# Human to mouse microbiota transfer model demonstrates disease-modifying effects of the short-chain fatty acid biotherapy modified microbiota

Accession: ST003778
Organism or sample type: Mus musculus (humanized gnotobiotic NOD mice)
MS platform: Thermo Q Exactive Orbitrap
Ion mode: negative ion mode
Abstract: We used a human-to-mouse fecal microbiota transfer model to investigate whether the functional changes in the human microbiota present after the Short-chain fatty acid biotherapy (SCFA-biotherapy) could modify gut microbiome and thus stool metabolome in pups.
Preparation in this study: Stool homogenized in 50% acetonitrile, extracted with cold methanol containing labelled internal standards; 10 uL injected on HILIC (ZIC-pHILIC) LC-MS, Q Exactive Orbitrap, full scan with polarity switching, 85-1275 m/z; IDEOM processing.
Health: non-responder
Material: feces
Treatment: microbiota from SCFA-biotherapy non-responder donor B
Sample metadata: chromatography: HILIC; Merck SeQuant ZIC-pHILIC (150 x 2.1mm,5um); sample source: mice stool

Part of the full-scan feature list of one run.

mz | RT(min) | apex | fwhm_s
433.0881 | 10.79 | 7.6e5 | 20
381.1660 | 10.79 | 7.0e5 | 14
389.1557 | 10.79 | 6.7e5 | 15
322.0932 | 10.79 | 6.7e5 | 15
330.1669 | 10.79 | 6.3e5 | 23
293.1141 | 10.79 | 6.2e5 | 44
144.0451 | 10.79 | 6.2e5 | 15
394.1606 | 10.79 | 5.8e5 | 5
220.0828 | 10.79 | 5.5e5 | 21
398.0541 | 10.79 | 4.9e5 | 8
91.0185 | 10.79 | 3.2e5 | 6
188.0350 | 10.81 | 1.8e6 | 15
370.1135 | 10.81 | 1.7e6 | 13
114.0558 | 10.81 | 8.0e5 | 35
231.0403 | 10.81 | 6.7e5 | 9
262.0034 | 10.81 | 4.5e5 | 9
119.0500 | 10.81 | 4.1e5 | 12
207.0849 | 10.81 | 4.0e5 | 11
268.0202 | 10.82 | 1.8e6 | 15
434.0750 | 10.82 | 1.8e6 | 13
432.0596 | 10.82 | 1.4e6 | 14
496.1076 | 10.82 | 1.1e6 | 13
123.9019 | 10.82 | 1.1e6 | 311
316.1511 | 10.82 | 7.6e5 | 37
93.0450 | 10.82 | 6.5e5 | 23
259.0455 | 10.82 | 5.7e5 | 22
159.0706 | 10.82 | 5.2e5 | 15
474.1254 | 10.84 | 2.5e6 | 10
351.0553 | 10.84 | 2.2e6 | 15
244.0191 | 10.84 | 1.3e6 | 13
288.1089 | 10.84 | 1.2e6 | 35
535.1532 | 10.84 | 7.9e5 | 11
248.0775 | 10.84 | 7.7e5 | 22
188.1005 | 10.84 | 6.0e5 | 20
457.0623 | 10.84 | 5.6e5 | 10
118.0294 | 10.84 | 5.5e5 | 15
256.2361 | 10.84 | 5.5e5 | 14
96.9595 | 10.84 | 4.5e5 | 14
353.0999 | 10.84 | 4.4e5 | 10
289.0554 | 10.85 | 2.3e6 | 15
329.0475 | 10.85 | 9.6e5 | 15
272.1253 | 10.85 | 8.6e5 | 24
145.0504 | 10.85 | 7.2e5 | 24
226.9923 | 10.85 | 6.4e5 | 18
134.0608 | 10.85 | 5.7e5 | 17
225.0767 | 10.85 | 5.6e5 | 25
277.2165 | 10.85 | 5.0e5 | 12
247.0446 | 10.85 | 4.7e5 | 15
338.1096 | 10.85 | 3.7e5 | 7
345.1292 | 10.85 | 3.5e5 | 8
153.0290 | 10.87 | 9.3e5 | 16
392.0976 | 10.87 | 6.8e5 | 13
125.8997 | 10.87 | 6.7e5 | 253
128.0715 | 10.87 | 5.1e5 | 14
197.0565 | 10.87 | 3.3e5 | 10
135.0661 | 10.88 | 1.2e6 | 22
164.0643 | 10.88 | 9.2e5 | 35
193.0504 | 10.88 | 5.4e5 | 19
235.0277 | 10.88 | 4.0e5 | 8
300.1380 | 10.88 | 3.1e5 | 12
263.0773 | 10.90 | 5.9e5 | 52
223.0830 | 10.90 | 5.0e5 | 18
264.0739 | 10.90 | 4.6e5 | 17
308.0796 | 10.90 | 3.9e5 | 14
216.0982 | 10.90 | 3.6e5 | 22
141.0192 | 10.90 | 3.0e5 | 22
113.0355 | 10.90 | 3.0e5 | 6
397.1608 | 10.91 | 1.5e6 | 23
246.0520 | 10.91 | 6.5e5 | 15
226.9855 | 10.91 | 6.1e5 | 15
230.0214 | 10.91 | 5.9e5 | 16
276.0970 | 10.91 | 5.6e5 | 6
282.2518 | 10.91 | 4.4e5 | 15
157.0135 | 10.91 | 4.2e5 | 12
227.0411 | 10.93 | 1.1e6 | 14
365.0985 | 10.93 | 7.4e5 | 16
366.1323 | 10.93 | 5.9e5 | 23
350.0711 | 10.93 | 5.6e5 | 16
230.1030 | 10.93 | 4.8e5 | 46
189.0767 | 10.93 | 4.5e5 | 5
223.0611 | 10.93 | 4.2e5 | 17
280.1022 | 10.93 | 3.8e5 | 13
220.0723 | 10.93 | 3.8e5 | 8
361.1133 | 10.93 | 3.2e5 | 12
400.1730 | 10.93 | 2.7e5 | 7
271.0939 | 10.94 | 4.7e5 | 21
210.0766 | 10.94 | 4.2e5 | 12
338.1349 | 10.94 | 2.8e5 | 10
146.0457 | 10.96 | 1.7e6 | 25
299.1363 | 10.96 | 1.7e6 | 37
182.0456 | 10.96 | 1.4e6 | 36
256.0939 | 10.96 | 9.3e5 | 34
285.1090 | 10.96 | 4.1e5 | 49
291.1091 | 10.96 | 3.5e5 | 11
216.0511 | 10.96 | 2.9e5 | 21
212.0563 | 10.96 | 2.9e5 | 6
166.0543 | 10.98 | 1.6e6 | 236
267.0506 | 10.98 | 9.3e5 | 13
261.0614 | 10.98 | 8.5e5 | 26
227.0359 | 10.98 | 8.0e5 | 13
